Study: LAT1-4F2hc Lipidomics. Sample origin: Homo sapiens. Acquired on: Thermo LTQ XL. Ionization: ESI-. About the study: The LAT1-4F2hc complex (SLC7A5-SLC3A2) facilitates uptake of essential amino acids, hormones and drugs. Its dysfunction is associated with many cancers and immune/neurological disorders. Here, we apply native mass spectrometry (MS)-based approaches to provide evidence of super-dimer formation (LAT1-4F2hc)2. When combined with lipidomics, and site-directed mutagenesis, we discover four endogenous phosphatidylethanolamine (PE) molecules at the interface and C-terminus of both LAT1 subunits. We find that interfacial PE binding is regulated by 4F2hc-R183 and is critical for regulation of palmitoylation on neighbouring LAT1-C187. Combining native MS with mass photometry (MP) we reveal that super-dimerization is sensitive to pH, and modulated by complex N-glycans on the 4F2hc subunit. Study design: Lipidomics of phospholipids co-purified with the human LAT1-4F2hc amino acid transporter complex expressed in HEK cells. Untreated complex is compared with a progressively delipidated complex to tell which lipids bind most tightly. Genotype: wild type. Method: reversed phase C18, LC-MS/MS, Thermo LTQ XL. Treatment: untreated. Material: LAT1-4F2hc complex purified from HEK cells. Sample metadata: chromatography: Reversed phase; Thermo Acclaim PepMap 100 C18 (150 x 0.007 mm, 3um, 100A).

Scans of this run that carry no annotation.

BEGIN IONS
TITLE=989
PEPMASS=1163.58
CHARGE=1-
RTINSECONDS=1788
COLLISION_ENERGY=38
803.46 4
821.46 25
822.48 7
839.47 19
840.46 6
983.49 100
984.56 29
1001.53 62
1002.56 16
END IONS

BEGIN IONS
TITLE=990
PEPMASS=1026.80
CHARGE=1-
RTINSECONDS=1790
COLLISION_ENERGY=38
966.66 100
END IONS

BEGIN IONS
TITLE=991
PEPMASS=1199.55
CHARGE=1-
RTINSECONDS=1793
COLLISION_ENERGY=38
1163.55 100
END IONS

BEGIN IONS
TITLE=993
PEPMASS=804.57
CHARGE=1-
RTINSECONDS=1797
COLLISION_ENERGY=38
744.49 100
END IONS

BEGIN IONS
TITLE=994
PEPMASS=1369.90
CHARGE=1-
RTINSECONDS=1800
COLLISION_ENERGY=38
389.30 23
407.37 10
415.42 9
433.29 8
641.39 11
643.48 54
668.98 23
669.58 100
671.27 9
699.60 5
725.49 12
774.08 5
774.95 5
779.44 29
801.58 14
802.40 20
803.55 29
804.80 14
805.48 20
807.56 6
830.47 6
831.50 5
832.63 9
1115.50 6
1132.69 5
1215.67 5
END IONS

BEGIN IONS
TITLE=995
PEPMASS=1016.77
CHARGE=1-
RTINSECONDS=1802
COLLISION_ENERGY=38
966.67 100
END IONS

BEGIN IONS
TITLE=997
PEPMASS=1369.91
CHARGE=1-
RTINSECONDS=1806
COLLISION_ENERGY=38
389.19 32
407.34 22
415.28 17
641.39 19
643.40 94
669.41 100
671.46 18
699.59 11
725.50 8
777.37 6
779.38 34
801.39 6
802.49 8
803.51 17
804.36 10
805.52 42
807.47 5
830.49 5
832.46 4
1113.87 4
1115.25 4
1131.63 5
1132.70 8
1133.57 4
1200.43 5
END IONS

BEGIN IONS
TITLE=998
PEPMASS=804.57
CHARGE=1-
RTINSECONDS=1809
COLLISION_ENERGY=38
744.49 100
END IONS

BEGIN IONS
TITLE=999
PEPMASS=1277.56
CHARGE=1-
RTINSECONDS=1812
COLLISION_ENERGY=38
600.35 33
1158.94 100
1163.89 52
1217.13 61
1261.60 40
1267.00 33
END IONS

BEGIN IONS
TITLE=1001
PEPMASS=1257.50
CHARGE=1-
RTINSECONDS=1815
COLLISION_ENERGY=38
1163.57 9
1185.44 5
1199.51 9
1221.47 100
END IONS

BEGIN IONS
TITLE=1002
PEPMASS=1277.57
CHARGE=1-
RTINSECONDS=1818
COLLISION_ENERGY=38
1013.29 77
1113.08 100
1223.89 77
END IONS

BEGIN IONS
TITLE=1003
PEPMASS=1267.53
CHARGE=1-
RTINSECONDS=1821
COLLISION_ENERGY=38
1106.81 30
1149.42 20
1163.39 100
1164.57 49
1191.20 30
END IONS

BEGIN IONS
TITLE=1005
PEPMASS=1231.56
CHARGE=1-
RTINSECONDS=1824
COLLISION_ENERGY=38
1163.64 66
1184.97 8
1185.64 100
END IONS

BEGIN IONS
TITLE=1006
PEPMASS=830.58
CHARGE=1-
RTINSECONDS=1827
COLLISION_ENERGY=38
770.49 100
END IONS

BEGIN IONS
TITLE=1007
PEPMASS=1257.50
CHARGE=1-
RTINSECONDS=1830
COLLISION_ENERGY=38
1163.60 13
1185.58 4
1199.38 12
1221.49 100
END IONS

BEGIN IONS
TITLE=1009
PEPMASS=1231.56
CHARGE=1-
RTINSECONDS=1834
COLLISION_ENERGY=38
1163.52 66
1185.50 100
END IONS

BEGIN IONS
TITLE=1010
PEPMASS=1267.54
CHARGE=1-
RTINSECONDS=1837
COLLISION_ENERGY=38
705.77 9
1163.62 100
1164.57 15
1233.62 28
1248.80 10
1249.81 13
END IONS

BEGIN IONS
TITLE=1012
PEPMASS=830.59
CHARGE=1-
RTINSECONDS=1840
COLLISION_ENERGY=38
770.50 100
END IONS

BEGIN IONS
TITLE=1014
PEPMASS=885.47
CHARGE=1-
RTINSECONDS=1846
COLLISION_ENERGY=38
281.39 16
417.38 5
575.04 4
579.48 5
725.17 7
745.44 7
755.08 9
757.68 5
761.22 5
762.10 6
785.46 5
817.00 4
817.61 7
822.04 10
826.26 7
839.45 100
840.63 5
856.21 6
857.99 15
865.13 7
867.10 9
END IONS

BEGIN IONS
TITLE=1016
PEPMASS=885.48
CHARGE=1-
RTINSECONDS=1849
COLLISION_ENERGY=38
748.45 4
758.95 9
816.70 5
817.52 7
824.75 8
825.47 5
826.42 6
839.50 100
849.74 4
866.55 7
868.16 6
END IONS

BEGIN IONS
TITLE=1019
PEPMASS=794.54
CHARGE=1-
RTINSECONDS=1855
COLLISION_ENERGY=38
726.55 9
742.73 5
744.60 100
END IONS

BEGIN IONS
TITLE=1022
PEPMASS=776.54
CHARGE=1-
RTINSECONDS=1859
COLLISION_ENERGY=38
716.50 100
END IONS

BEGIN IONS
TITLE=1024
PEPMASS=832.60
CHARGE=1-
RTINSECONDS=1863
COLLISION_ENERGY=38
771.77 24
772.59 100
END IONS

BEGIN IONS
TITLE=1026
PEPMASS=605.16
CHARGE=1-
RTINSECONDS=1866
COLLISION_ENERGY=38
213.12 8
391.23 5
409.12 19
410.27 5
455.25 5
467.05 16
483.17 100
484.24 46
485.24 58
486.29 20
511.21 21
512.22 10
536.76 7
561.32 9
587.17 18
588.31 5
605.37 18
END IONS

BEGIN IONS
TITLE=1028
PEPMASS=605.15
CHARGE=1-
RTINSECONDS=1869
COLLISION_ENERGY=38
212.26 4
213.14 8
391.25 6
409.29 19
410.20 7
467.21 13
483.19 100
484.28 42
485.21 62
486.19 17
511.12 22
512.18 9
536.79 6
561.40 6
587.14 20
588.27 6
605.29 16
END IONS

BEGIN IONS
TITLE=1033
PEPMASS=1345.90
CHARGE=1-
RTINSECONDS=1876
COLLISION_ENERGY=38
389.17 26
407.36 20
417.28 8
617.43 100
643.40 18
644.63 12
645.37 17
670.75 17
671.42 91
673.51 6
701.75 4
727.54 15
753.33 24
807.49 34
1063.46 5
1064.20 4
1091.68 4
END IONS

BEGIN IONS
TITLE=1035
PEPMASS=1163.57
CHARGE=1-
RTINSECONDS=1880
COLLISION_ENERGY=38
803.44 5
821.46 25
822.58 7
839.49 19
840.46 4
983.52 100
984.55 30
1001.51 58
1002.55 19
END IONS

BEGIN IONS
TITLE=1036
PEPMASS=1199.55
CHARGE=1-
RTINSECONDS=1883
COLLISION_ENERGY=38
1163.54 100
END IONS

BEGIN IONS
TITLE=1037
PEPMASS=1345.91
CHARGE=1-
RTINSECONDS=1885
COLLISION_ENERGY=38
389.29 30
407.25 17
417.29 9
617.43 89
643.43 13
645.61 8
671.39 100
673.59 6
727.54 13
753.48 24
779.42 5
806.89 5
807.60 29
END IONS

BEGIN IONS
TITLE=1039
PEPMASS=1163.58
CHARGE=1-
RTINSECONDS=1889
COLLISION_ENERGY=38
803.42 4
821.45 25
822.55 8
839.51 18
983.50 100
984.63 29
1001.52 60
1002.59 20
END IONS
